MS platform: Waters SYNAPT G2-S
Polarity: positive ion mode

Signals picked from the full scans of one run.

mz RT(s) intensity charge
230.248 2031 8.2e2 -
105.963 2032 7.6e2 -
97.969 2036 1.3e3 -
279.095 2037 6.3e2 -
575.839 2038 6.3e2 -
134.118 2041 6.1e2 -
301.286 2041 6.1e2 -
149.024 2042 9.0e2 -
628.378 2043 6.5e2 1
118.087 2043 8.0e2 -
235.170 2045 6.7e2 -
284.334 2046 7.1e2 -
620.365 2046 6.6e2 -
628.880 2047 6.2e2 -
628.381 2051 7.1e2 -
279.092 2052 6.7e2 -
606.361 2052 7.0e2 -
628.376 2054 6.7e2 1
332.334 2054 5.9e2 -
214.918 2056 6.2e2 -
575.849 2056 5.9e2 -
240.232 2056 1.0e3 -
598.353 2056 8.7e2 1
105.964 2057 7.6e2 -
198.940 2057 6.2e2 -
606.360 2058 6.1e2 1
575.841 2058 6.5e2 -
584.354 2059 8.0e2 1
235.169 2060 6.0e2 -
576.339 2060 5.9e2 2
628.376 2061 7.1e2 -
606.363 2061 5.9e2 1
628.385 2063 7.1e2 -
97.969 2064 1.1e3 -
606.369 2065 8.8e2 -
554.326 2065 6.5e2 -
598.351 2067 6.2e2 1
576.340 2068 7.7e2 -
554.329 2068 6.5e2 -
240.234 2069 6.4e2 -
598.351 2069 6.0e2 -
628.885 2071 6.3e2 -
575.842 2073 9.2e2 -
118.087 2073 8.4e2 -
584.348 2073 7.1e2 -
606.873 2073 6.4e2 -
584.357 2074 6.2e2 -
628.380 2074 7.5e2 2
584.348 2078 6.7e2 -
84.960 2078 8.7e2 -
545.812 2078 6.8e2 2
554.327 2078 6.5e2 -
576.335 2079 6.0e2 -
553.832 2079 6.4e2 -
584.353 2080 6.9e2 -
597.854 2080 7.4e2 -
576.342 2081 7.4e2 -
584.359 2081 6.5e2 -
149.023 2083 7.8e2 1
576.344 2085 6.4e2 -
576.338 2085 6.6e2 -
598.351 2086 7.7e2 -
628.380 2086 8.1e2 -
575.846 2087 7.3e2 -
149.024 2087 7.3e2 -
575.841 2091 6.6e2 -
279.093 2092 6.2e2 -
575.843 2093 6.7e2 -
606.371 2093 6.7e2 -
576.342 2094 7.0e2 -
584.351 2094 6.4e2 -
118.087 2094 7.9e2 -
598.350 2095 7.4e2 -
149.024 2095 7.1e2 -
606.366 2096 7.7e2 -
584.855 2096 6.5e2 -
118.087 2097 7.3e2 -
84.960 2098 8.0e2 -
584.356 2098 8.1e2 2
576.339 2099 7.2e2 -
97.969 2101 8.7e2 -
584.359 2102 7.4e2 -
606.365 2103 8.2e2 -
606.365 2107 6.7e2 -
97.969 2108 8.4e2 -
279.093 2109 6.6e2 -
606.367 2113 6.1e2 1
575.840 2114 7.6e2 -
149.024 2115 7.2e2 -
584.353 2136 6.4e2 -
149.023 2137 6.9e2 -
97.969 2139 6.9e2 -
118.087 2150 9.6e2 -
97.970 2153 7.3e2 -
118.087 2153 7.4e2 -
84.960 2155 7.6e2 -
149.025 2156 6.5e2 -
84.960 2159 6.9e2 -
163.040 2161 8.5e2 -
279.094 2165 6.0e2 -
163.039 2169 1.0e3 -
149.024 2173 6.6e2 -
149.024 2179 6.6e2 -
163.039 2185 8.8e2 -
118.087 2204 1.0e3 -
163.039 2237 6.5e2 1
163.039 2260 6.1e2 -
163.040 2263 7.3e2 -
149.023 2277 6.7e2 -
118.087 2282 7.5e2 -
118.087 2289 6.7e2 -
118.087 2292 8.0e2 -
163.040 2316 6.1e2 -
118.087 2336 8.5e2 -
118.087 2345 8.7e2 1
163.040 2364 6.1e2 -
118.087 2366 8.5e2 -
